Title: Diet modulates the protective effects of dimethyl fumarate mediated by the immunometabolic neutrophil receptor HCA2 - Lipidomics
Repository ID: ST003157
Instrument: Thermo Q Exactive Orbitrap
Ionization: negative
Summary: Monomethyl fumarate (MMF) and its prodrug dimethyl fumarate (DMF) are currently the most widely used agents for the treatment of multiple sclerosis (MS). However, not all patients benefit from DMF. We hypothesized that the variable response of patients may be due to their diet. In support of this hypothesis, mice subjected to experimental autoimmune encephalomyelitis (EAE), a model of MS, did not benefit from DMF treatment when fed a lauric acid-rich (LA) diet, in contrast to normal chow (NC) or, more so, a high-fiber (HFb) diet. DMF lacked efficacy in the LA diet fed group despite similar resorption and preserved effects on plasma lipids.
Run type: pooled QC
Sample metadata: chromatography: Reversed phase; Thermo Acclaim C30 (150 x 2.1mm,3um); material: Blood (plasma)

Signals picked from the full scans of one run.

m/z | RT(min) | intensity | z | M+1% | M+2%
1002.814 | 22.29 | 4.1e4 | - | - | -
959.848 | 22.29 | 4.0e4 | - | - | -
867.812 | 22.29 | 3.8e4 | - | - | -
786.820 | 22.29 | 3.8e4 | - | - | -
780.879 | 22.29 | 3.7e4 | - | - | -
850.905 | 22.29 | 3.6e4 | - | - | -
685.868 | 22.29 | 3.4e4 | - | - | -
1000.813 | 22.33 | 1.1e5 | - | - | -
877.841 | 22.33 | 7.6e4 | 1 | 66 | -
837.078 | 22.33 | 7.3e4 | - | - | -
861.857 | 22.33 | 7.3e4 | - | - | -
698.875 | 22.33 | 6.0e4 | - | - | -
945.828 | 22.33 | 5.8e4 | 1 | 79 | -
875.872 | 22.33 | 5.0e4 | 1 | 41 | -
1204.775 | 22.33 | 4.7e4 | - | - | -
1013.817 | 22.33 | 4.6e4 | 1 | 81 | 29
902.839 | 22.33 | 4.4e4 | 1 | 75 | -
662.872 | 22.33 | 4.2e4 | - | - | -
1027.837 | 22.33 | 3.7e4 | - | - | -
963.025 | 22.33 | 3.6e4 | - | - | -
916.857 | 22.33 | 3.6e4 | - | - | -
990.784 | 22.33 | 3.6e4 | - | - | -
1082.816 | 22.39 | 3.8e4 | - | - | -
760.864 | 22.39 | 3.7e4 | - | - | -
872.619 | 22.67 | 4.3e4 | 1 | 70 | 46
844.587 | 22.67 | 4.1e4 | - | - | -
676.399 | 23.06 | 1.9e5 | 1 | 45 | 40
704.430 | 23.06 | 1.6e5 | 1 | 42 | 33
686.428 | 23.06 | 1.3e5 | - | - | -
648.367 | 23.06 | 1.2e5 | - | - | -
732.461 | 23.06 | 9.8e4 | 1 | 57 | -
760.493 | 23.06 | 9.2e4 | 1 | 42 | 38
666.370 | 23.06 | 9.1e4 | - | - | -
658.396 | 23.06 | 7.6e4 | - | - | -
694.402 | 23.06 | 7.3e4 | - | - | -
788.524 | 23.06 | 6.0e4 | 1 | 44 | -
638.339 | 23.06 | 5.7e4 | - | - | -
816.556 | 23.06 | 5.2e4 | - | - | -
722.433 | 23.06 | 4.5e4 | - | - | -
900.650 | 23.06 | 4.4e4 | - | - | -
826.586 | 23.06 | 4.2e4 | - | - | -
650.365 | 23.06 | 3.9e4 | - | - | -
696.399 | 23.06 | 3.9e4 | - | - | -
910.679 | 23.06 | 3.7e4 | - | - | -
750.464 | 23.06 | 3.6e4 | - | - | -
743.493 | 23.06 | 3.5e4 | - | - | -
700.445 | 23.06 | 3.5e4 | - | - | -
882.648 | 23.06 | 3.5e4 | - | - | -
1361.177 | 23.17 | 3.5e4 | - | - | -
826.858 | 23.43 | 4.4e4 | - | - | -
935.847 | 23.60 | 3.7e4 | - | - | -
1258.744 | 23.67 | 3.8e4 | - | - | -
1127.900 | 23.75 | 3.8e4 | - | - | -
753.855 | 23.82 | 3.9e4 | - | - | -
1105.816 | 23.90 | 3.6e4 | - | - | -
1272.762 | 23.92 | 4.2e4 | - | - | -
1066.809 | 23.94 | 3.9e4 | - | - | -
782.915 | 23.94 | 3.6e4 | - | - | -
758.870 | 23.99 | 5.6e4 | - | - | -
1340.750 | 23.99 | 3.6e4 | 1 | 63 | 53
551.918 | 24.02 | 3.7e4 | - | - | -
901.854 | 24.02 | 3.5e4 | - | - | -
855.836 | 24.09 | 3.5e4 | - | - | -
1136.788 | 24.13 | 5.9e4 | 1 | 38 | -
765.877 | 24.13 | 4.7e4 | - | - | -
894.845 | 24.13 | 3.9e4 | - | - | -
930.836 | 24.19 | 4.8e4 | - | - | -
833.865 | 24.21 | 5.0e4 | - | - | -
807.884 | 24.23 | 5.9e4 | - | - | -
1267.055 | 24.23 | 3.4e4 | - | - | -
1126.898 | 24.30 | 5.8e4 | - | - | -
1193.993 | 24.30 | 5.2e4 | - | - | -
1003.835 | 24.30 | 3.9e4 | - | - | -
1164.959 | 24.32 | 5.7e4 | - | - | -
1155.933 | 24.32 | 4.6e4 | - | - | -
1184.963 | 24.32 | 4.2e4 | - | - | -
1240.026 | 24.32 | 3.6e4 | - | - | -
731.885 | 24.37 | 4.3e4 | - | - | -
1326.733 | 24.44 | 3.6e4 | - | - | -
1183.964 | 24.49 | 4.6e4 | - | - | -
1154.930 | 24.51 | 5.3e4 | - | - | -
1192.990 | 24.59 | 6.1e4 | - | - | -
1221.019 | 24.59 | 5.0e4 | - | - | -
1136.926 | 24.59 | 5.0e4 | - | - | -
1277.082 | 24.59 | 4.1e4 | - | - | -
823.869 | 24.61 | 4.9e4 | - | - | -
1222.023 | 24.66 | 4.5e4 | - | - | -
1137.929 | 24.68 | 4.3e4 | - | - | -
1239.023 | 24.68 | 4.0e4 | - | - | -
1250.053 | 24.68 | 3.9e4 | 1 | 64 | -
1278.085 | 24.68 | 3.7e4 | - | - | -
1210.994 | 24.70 | 4.2e4 | - | - | -
1032.815 | 24.75 | 3.6e4 | - | - | -
1268.057 | 24.77 | 3.4e4 | - | - | -
964.827 | 24.85 | 4.0e4 | - | - | -
787.850 | 24.90 | 4.2e4 | - | - | -
867.858 | 25.01 | 3.9e4 | - | - | -
1665.959 | 25.04 | 2.1e5 | - | - | -
666.369 | 25.04 | 1.2e5 | - | - | -
696.398 | 25.04 | 5.8e4 | 1 | 32 | -
722.432 | 25.04 | 5.1e4 | 1 | 63 | -
1305.114 | 25.04 | 4.1e4 | - | - | -
1249.050 | 25.04 | 4.1e4 | - | - | -
672.447 | 25.04 | 3.6e4 | - | - | -
707.430 | 25.04 | 3.5e4 | - | - | -
735.461 | 25.04 | 3.4e4 | - | - | -
1296.089 | 25.06 | 3.4e4 | - | - | -
719.862 | 25.08 | 3.8e4 | - | - | -
1190.758 | 25.11 | 4.9e4 | - | - | -
1211.997 | 25.34 | 4.0e4 | - | - | -
1071.824 | 25.38 | 3.8e4 | - | - | -
1182.962 | 25.45 | 4.9e4 | - | - | -
1156.931 | 25.45 | 3.5e4 | - | - | -
1165.961 | 25.54 | 3.9e4 | - | - | -
962.833 | 25.59 | 3.6e4 | - | - | -
1037.828 | 25.68 | 3.5e4 | - | - | -
1124.768 | 25.80 | 3.6e4 | - | - | -
1081.804 | 25.93 | 4.9e4 | - | - | -
1766.959 | 26.10 | 4.4e4 | - | - | -
1466.972 | 26.10 | 3.7e4 | - | - | -
1296.089 | 26.10 | 3.6e4 | - | - | -
634.889 | 26.71 | 5.2e4 | - | - | -
1666.961 | 26.73 | 4.4e4 | - | - | -
1566.967 | 26.73 | 3.6e4 | - | - | -
770.864 | 27.21 | 3.5e4 | - | - | -
1466.974 | 28.16 | 4.6e4 | - | - | -
1046.748 | 28.61 | 3.7e4 | - | - | -
702.877 | 28.70 | 4.7e4 | - | - | -
667.372 | 28.92 | 4.4e4 | - | - | -
867.858 | 29.15 | 3.4e4 | - | - | -
705.432 | 29.35 | 8.7e4 | - | - | -
668.366 | 29.35 | 5.9e4 | - | - | -
1149.790 | 29.37 | 3.8e4 | - | - | -
987.797 | 29.65 | 3.6e4 | - | - | -
715.461 | 29.74 | 8.7e4 | 1 | 25 | -
428.070 | 29.74 | 6.6e4 | - | - | -
649.369 | 29.74 | 6.5e4 | - | - | -
872.617 | 29.74 | 3.4e4 | - | - | -
724.429 | 30.06 | 3.6e4 | - | - | -
1065.813 | 30.37 | 4.4e4 | - | - | -
686.426 | 30.46 | 2.0e5 | - | - | -
658.395 | 30.46 | 1.3e5 | - | - | -
678.395 | 30.46 | 9.7e4 | - | - | -
788.523 | 30.46 | 7.6e4 | - | - | -
826.584 | 30.46 | 5.9e4 | - | - | -
750.463 | 30.46 | 4.8e4 | - | - | -
1003.832 | 30.46 | 3.5e4 | - | - | -
669.369 | 30.46 | 3.5e4 | - | - | -
770.520 | 30.49 | 9.9e4 | - | - | -
854.615 | 30.49 | 4.6e4 | - | - | -
969.839 | 30.49 | 4.4e4 | - | - | -
733.463 | 30.73 | 7.2e4 | - | - | -
761.494 | 30.73 | 5.6e4 | - | - | -
469.782 | 30.73 | 5.1e4 | - | - | -
762.490 | 30.73 | 5.0e4 | 1 | 40 | -
488.829 | 30.73 | 4.9e4 | - | - | -
756.541 | 30.73 | 4.8e4 | - | - | -
770.864 | 30.80 | 3.5e4 | - | - | -
790.522 | 30.83 | 3.7e4 | - | - | -
1037.826 | 30.87 | 3.5e4 | - | - | -
1070.796 | 31.14 | 3.5e4 | - | - | -
694.400 | 31.16 | 6.7e4 | - | - | -
714.458 | 31.45 | 1.8e5 | - | - | -
679.398 | 31.45 | 4.3e4 | - | - | -
721.841 | 31.45 | 3.7e4 | - | - | -
978.760 | 31.83 | 3.9e4 | - | - | -
894.843 | 31.90 | 4.0e4 | - | - | -
718.481 | 32.18 | 4.3e4 | 1 | 45 | -
687.429 | 32.21 | 9.8e4 | - | - | -
861.828 | 32.45 | 3.4e4 | - | - | -
910.773 | 32.54 | 4.3e4 | - | - | -
1249.051 | 32.87 | 3.6e4 | - | - | -
638.337 | 32.94 | 5.9e4 | - | - | -
650.363 | 32.96 | 5.5e4 | - | - | -
799.555 | 32.96 | 4.0e4 | - | - | -
521.892 | 32.96 | 3.5e4 | - | - | -
771.523 | 32.99 | 5.0e4 | - | - | -
789.526 | 32.99 | 4.1e4 | - | - | -
760.491 | 33.32 | 1.1e5 | - | - | -
728.510 | 33.32 | 5.3e4 | - | - | -
566.901 | 33.48 | 5.8e4 | - | - | -
702.877 | 33.48 | 4.9e4 | - | - | -
634.889 | 33.48 | 4.7e4 | - | - | -
770.864 | 33.48 | 3.4e4 | - | - | -
676.397 | 33.70 | 2.4e5 | 1 | 44 | -
732.460 | 33.70 | 1.3e5 | - | - | -
700.478 | 33.70 | 7.6e4 | - | - | -
844.585 | 33.70 | 4.7e4 | - | - | -
861.827 | 33.70 | 3.4e4 | - | - | -
1114.734 | 33.94 | 4.4e4 | - | - | -
701.481 | 33.97 | 3.9e4 | - | - | -
882.646 | 34.06 | 3.7e4 | - | - | -
969.839 | 34.06 | 3.4e4 | - | - | -
734.459 | 34.12 | 5.6e4 | - | - | -
962.831 | 34.19 | 3.6e4 | - | - | -
1065.814 | 34.22 | 3.8e4 | - | - | -
742.489 | 34.33 | 1.2e5 | - | - | -
706.427 | 34.35 | 7.1e4 | - | - | -
728.474 | 34.42 | 4.4e4 | - | - | -
756.505 | 34.54 | 3.6e4 | - | - | -
672.447 | 34.70 | 4.3e4 | - | - | -
640.334 | 34.70 | 3.9e4 | - | - | -
1340.748 | 34.75 | 3.4e4 | - | - | -
648.366 | 35.42 | 1.6e5 | - | - | -
798.552 | 35.42 | 7.6e4 | - | - | -
793.840 | 35.42 | 4.4e4 | - | - | -
674.726 | 35.66 | 4.0e4 | - | - | -
690.449 | 36.08 | 5.0e4 | - | - | -
657.867 | 36.10 | 5.2e4 | - | - | -
711.840 | 36.15 | 6.3e4 | - | - | -
434.857 | 36.31 | 7.2e4 | - | - | -
659.398 | 36.31 | 6.5e4 | - | - | -
366.906 | 36.31 | 6.3e4 | 1 | 33 | -
500.785 | 36.33 | 6.7e4 | - | - | -
483.798 | 36.33 | 4.4e4 | - | - | -
571.850 | 36.53 | 1.6e5 | 1 | 24 | -
557.835 | 36.53 | 1.1e5 | - | - | -
366.869 | 36.53 | 1.1e5 | - | - | -
514.801 | 36.53 | 6.5e4 | - | - | -
670.732 | 36.53 | 5.9e4 | - | - | -
700.443 | 36.53 | 5.3e4 | - | - | -
684.747 | 36.53 | 4.9e4 | - | - | -
656.716 | 36.53 | 3.5e4 | - | - | -
704.429 | 36.56 | 1.9e5 | - | - | -
585.866 | 36.56 | 1.2e5 | 1 | 18 | -
438.099 | 36.56 | 8.5e4 | 1 | 26 | -
567.856 | 36.56 | 6.8e4 | - | - | -
551.786 | 36.56 | 6.5e4 | - | - | -
816.554 | 36.56 | 6.3e4 | - | - | -
553.840 | 36.56 | 6.0e4 | - | - | -
687.760 | 36.56 | 5.3e4 | - | - | -
502.845 | 36.56 | 4.7e4 | - | - | -
581.871 | 36.56 | 3.9e4 | 1 | 38 | 44
569.855 | 36.56 | 3.9e4 | - | - | -
688.742 | 36.56 | 3.8e4 | - | - | -
707.824 | 36.56 | 3.4e4 | - | - | -
672.412 | 36.56 | 3.4e4 | - | - | -
352.854 | 36.69 | 1.5e5 | - | - | -
420.842 | 36.69 | 1.0e5 | - | - | -
537.770 | 36.69 | 5.0e4 | - | - | -
996.824 | 36.71 | 8.2e5 | 1 | 19 | -
602.914 | 36.71 | 7.3e5 | 1 | 12 | -
738.889 | 36.71 | 6.9e5 | 1 | 10 | -
1064.811 | 36.71 | 6.9e5 | 1 | 21 | 8
806.876 | 36.71 | 6.7e5 | 1 | 10 | -
670.902 | 36.71 | 6.0e5 | 1 | 14 | -
874.864 | 36.71 | 5.9e5 | 1 | 13 | -
942.852 | 36.71 | 5.7e5 | 1 | 13 | -
1132.798 | 36.71 | 5.5e5 | 1 | 24 | -
1010.839 | 36.71 | 5.1e5 | 1 | 22 | -
534.926 | 36.71 | 4.4e5 | 1 | 12 | -
1078.827 | 36.71 | 4.1e5 | 1 | 21 | -
452.923 | 36.71 | 3.8e5 | 1 | 8 | -
1200.785 | 36.71 | 3.7e5 | 1 | 29 | -
1146.815 | 36.71 | 3.7e5 | 1 | 24 | -
1268.772 | 36.71 | 3.6e5 | 1 | 17 | -
1282.788 | 36.71 | 2.8e5 | 1 | 24 | -
1214.802 | 36.71 | 2.7e5 | 1 | 20 | -
1105.813 | 36.71 | 2.7e5 | 1 | 24 | -
1003.832 | 36.71 | 2.7e5 | - | - | -
1336.760 | 36.71 | 2.6e5 | 1 | 41 | -
1350.776 | 36.71 | 2.5e5 | 1 | 35 | -
969.837 | 36.71 | 2.5e5 | 1 | 26 | -
1037.826 | 36.71 | 2.5e5 | - | - | -
1071.819 | 36.71 | 2.5e5 | - | - | -
758.867 | 36.71 | 2.4e5 | - | - | -
1404.748 | 36.71 | 2.4e5 | 1 | 32 | -
1486.750 | 36.71 | 2.3e5 | 1 | 30 | -
962.830 | 36.71 | 2.1e5 | - | - | -
1418.765 | 36.71 | 2.0e5 | - | - | -
1030.817 | 36.71 | 2.0e5 | - | - | -
1139.807 | 36.71 | 2.0e5 | - | - | -
935.844 | 36.71 | 2.0e5 | - | - | -
1098.805 | 36.71 | 1.9e5 | - | - | -
901.850 | 36.71 | 1.9e5 | - | - | -
1173.801 | 36.71 | 1.9e5 | - | - | -
833.863 | 36.71 | 1.9e5 | - | - | -
1207.794 | 36.71 | 1.9e5 | - | - | -
894.843 | 36.71 | 1.8e5 | - | - | -
826.854 | 36.71 | 1.8e5 | - | - | -
1309.773 | 36.71 | 1.8e5 | - | - | -
765.875 | 36.71 | 1.7e5 | - | - | -
1472.735 | 36.71 | 1.7e5 | - | - | -
799.868 | 36.71 | 1.7e5 | - | - | -
466.938 | 36.71 | 1.6e5 | - | - | -
888.881 | 36.71 | 1.6e5 | - | - | -
1180.805 | 36.71 | 1.6e5 | - | - | -
1044.832 | 36.71 | 1.5e5 | - | - | -
1024.855 | 36.71 | 1.4e5 | - | - | -
867.856 | 36.71 | 1.3e5 | - | - | -
956.870 | 36.71 | 1.3e5 | - | - | -
1166.790 | 36.71 | 1.3e5 | - | - | -
1241.785 | 36.71 | 1.3e5 | - | - | -
908.858 | 36.71 | 1.3e5 | - | - | -
1540.721 | 36.71 | 1.3e5 | - | - | -
1234.777 | 36.71 | 1.2e5 | - | - | -
1343.768 | 36.71 | 1.2e5 | - | - | -
684.918 | 36.71 | 1.2e5 | - | - | -
1248.792 | 36.71 | 1.2e5 | - | - | -
1065.308 | 36.71 | 1.1e5 | 2 | 127 | -
697.887 | 36.71 | 1.1e5 | - | - | -
1370.754 | 36.71 | 1.1e5 | - | - | -
1554.739 | 36.71 | 1.1e5 | - | - | -
616.930 | 36.71 | 1.1e5 | - | - | -
1038.326 | 36.71 | 1.1e5 | - | - | -
1099.305 | 36.71 | 1.1e5 | - | - | -
1377.762 | 36.71 | 1.0e5 | - | - | -
690.879 | 36.71 | 1.0e5 | - | - | -
731.881 | 36.71 | 9.9e4 | - | - | -
1092.844 | 36.71 | 9.1e4 | - | - | -
976.847 | 36.71 | 8.9e4 | - | - | -
1160.832 | 36.71 | 8.8e4 | - | - | -
458.001 | 36.71 | 8.6e4 | - | - | -
970.339 | 36.71 | 8.5e4 | 2 | 75 | -
1133.300 | 36.71 | 8.3e4 | 2 | 160 | -
1004.331 | 36.71 | 8.1e4 | - | - | -
772.882 | 36.71 | 7.9e4 | - | - | -
532.020 | 36.71 | 7.8e4 | - | - | -
1479.744 | 36.71 | 7.8e4 | 1 | 66 | -
383.982 | 36.71 | 7.7e4 | - | - | -
1296.803 | 36.71 | 7.5e4 | - | - | -
840.871 | 36.71 | 7.2e4 | - | - | -
793.361 | 36.71 | 6.5e4 | - | - | -
1242.772 | 36.71 | 6.5e4 | - | - | -
548.942 | 36.71 | 6.3e4 | - | - | -
1364.787 | 36.71 | 6.0e4 | - | - | -
861.350 | 36.71 | 5.4e4 | - | - | -
1514.729 | 36.71 | 4.8e4 | - | - | -
398.951 | 36.71 | 3.6e4 | - | - | -
820.893 | 36.78 | 1.0e5 | - | - | -
848.867 | 36.78 | 5.0e4 | - | - | -
1345.762 | 36.78 | 4.2e4 | - | - | -
1340.747 | 36.78 | 3.5e4 | - | - | -
740.849 | 36.78 | 3.4e4 | - | - | -
626.876 | 36.80 | 2.8e5 | - | - | -
898.826 | 36.80 | 2.1e5 | - | - | -
966.814 | 36.80 | 1.3e5 | - | - | -
776.867 | 36.80 | 1.0e5 | - | - | -
1034.803 | 36.80 | 9.1e4 | - | - | -
902.838 | 36.80 | 6.6e4 | - | - | -
1102.787 | 36.80 | 6.0e4 | - | - | -
714.928 | 36.80 | 5.8e4 | - | - | -
900.834 | 36.80 | 5.1e4 | - | - | -
1170.777 | 36.80 | 4.5e4 | - | - | -
762.851 | 36.83 | 2.7e5 | - | - | -
694.863 | 36.83 | 2.6e5 | - | - | -
830.838 | 36.83 | 2.5e5 | - | - | -
558.888 | 36.83 | 1.7e5 | - | - | -
766.862 | 36.83 | 9.6e4 | - | - | -
490.900 | 36.83 | 8.4e4 | - | - | -
630.887 | 36.83 | 7.5e4 | - | - | -
698.875 | 36.85 | 1.0e5 | - | - | -
834.850 | 36.85 | 8.5e4 | - | - | -
712.891 | 36.85 | 3.8e4 | - | - | -
615.947 | 36.85 | 3.5e4 | - | - | -
887.898 | 36.87 | 4.3e4 | - | - | -
1023.874 | 36.87 | 4.0e4 | - | - | -
1159.850 | 36.87 | 4.0e4 | - | - | -
683.935 | 36.87 | 3.9e4 | - | - | -
955.886 | 36.87 | 3.8e4 | - | - | -
751.922 | 36.87 | 3.7e4 | - | - | -
916.854 | 36.87 | 3.5e4 | - | - | -
547.960 | 36.87 | 3.5e4 | - | - | -
780.878 | 36.87 | 3.4e4 | - | - | -
718.859 | 36.90 | 4.2e4 | - | - | -
786.846 | 36.90 | 3.6e4 | - | - | -
800.861 | 36.90 | 3.6e4 | - | - | -
483.798 | 36.92 | 4.4e4 | - | - | -
352.855 | 36.92 | 3.8e4 | - | - | -
582.884 | 36.99 | 6.0e4 | - | - | -
650.871 | 36.99 | 4.3e4 | - | - | -
469.785 | 37.07 | 6.8e4 | - | - | -
483.801 | 37.07 | 5.7e4 | - | - | -
352.856 | 37.07 | 3.9e4 | - | - | -
469.784 | 37.46 | 3.6e4 | - | - | -
483.800 | 37.46 | 3.4e4 | - | - | -
469.783 | 37.70 | 1.9e5 | - | - | -
483.799 | 37.70 | 1.7e5 | - | - | -
500.787 | 37.70 | 1.0e5 | - | - | -
352.855 | 37.70 | 8.4e4 | - | - | -
514.802 | 37.70 | 7.6e4 | - | - | -
498.787 | 37.70 | 6.6e4 | - | - | -
366.871 | 37.70 | 6.4e4 | - | - | -
674.728 | 37.70 | 4.5e4 | - | - | -
479.805 | 37.70 | 4.4e4 | - | - | -
539.790 | 37.70 | 3.9e4 | - | - | -
